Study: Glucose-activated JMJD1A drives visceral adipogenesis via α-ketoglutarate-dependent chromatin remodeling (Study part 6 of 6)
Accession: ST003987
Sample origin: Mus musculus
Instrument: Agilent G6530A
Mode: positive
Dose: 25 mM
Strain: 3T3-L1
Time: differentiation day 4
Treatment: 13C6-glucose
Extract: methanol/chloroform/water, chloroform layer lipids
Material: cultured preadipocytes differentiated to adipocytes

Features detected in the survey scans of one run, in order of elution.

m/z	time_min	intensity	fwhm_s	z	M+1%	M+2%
430.378	8.42	2.5e2	5	-	-	-
738.509	8.43	1.0e3	7	1	44	59
611.502	8.43	6.0e2	10	1	52	-
387.274	8.43	5.8e2	15	-	-	-
742.521	8.43	5.6e2	5	1	50	-
311.308	8.43	3.3e2	4	-	-	-
427.378	8.43	2.9e2	27	-	-	-
283.263	8.44	7.0e2	6	-	-	-
365.356	8.44	4.6e2	3	-	-	-
127.114	8.44	3.2e2	19	-	-	-
362.340	8.44	3.1e2	7	-	-	-
424.262	8.44	2.6e2	36	-	-	-
117.097	8.44	2.6e2	7	-	-	-
423.343	8.44	2.6e2	9	-	-	-
280.263	8.45	3.8e2	5	-	-	-
714.506	8.45	3.0e2	9	-	-	-
282.277	8.45	2.6e2	7	-	-	-
300.289	8.45	2.6e2	11	-	-	-
470.420	8.46	5.6e2	5	-	-	-
683.509	8.46	3.6e2	5	-	-	-
127.110	8.46	2.6e2	7	-	-	-
584.532	8.48	8.0e2	7	1	60	-
835.533	8.48	5.8e2	9	-	-	-
682.509	8.48	4.7e2	8	-	-	-
588.543	8.48	3.5e2	6	-	-	-
684.513	8.48	2.9e2	4	-	-	-
798.554	8.48	2.9e2	12	-	-	-
385.275	8.48	2.8e2	5	-	-	-
324.235	8.48	2.6e2	12	-	-	-
127.082	8.48	2.5e2	17	-	-	-
835.526	8.49	5.2e2	17	1	50	-
209.201	8.49	5.1e2	11	-	-	-
750.532	8.49	3.7e2	7	-	-	-
838.545	8.49	3.6e2	9	-	-	-
774.559	8.49	3.4e2	5	-	-	-
420.233	8.49	3.3e2	37	-	-	-
172.147	8.50	7.1e2	76	-	-	-
586.539	8.50	6.6e2	8	-	-	-
369.383	8.50	6.4e2	3	-	-	-
382.379	8.50	6.1e2	5	-	-	-
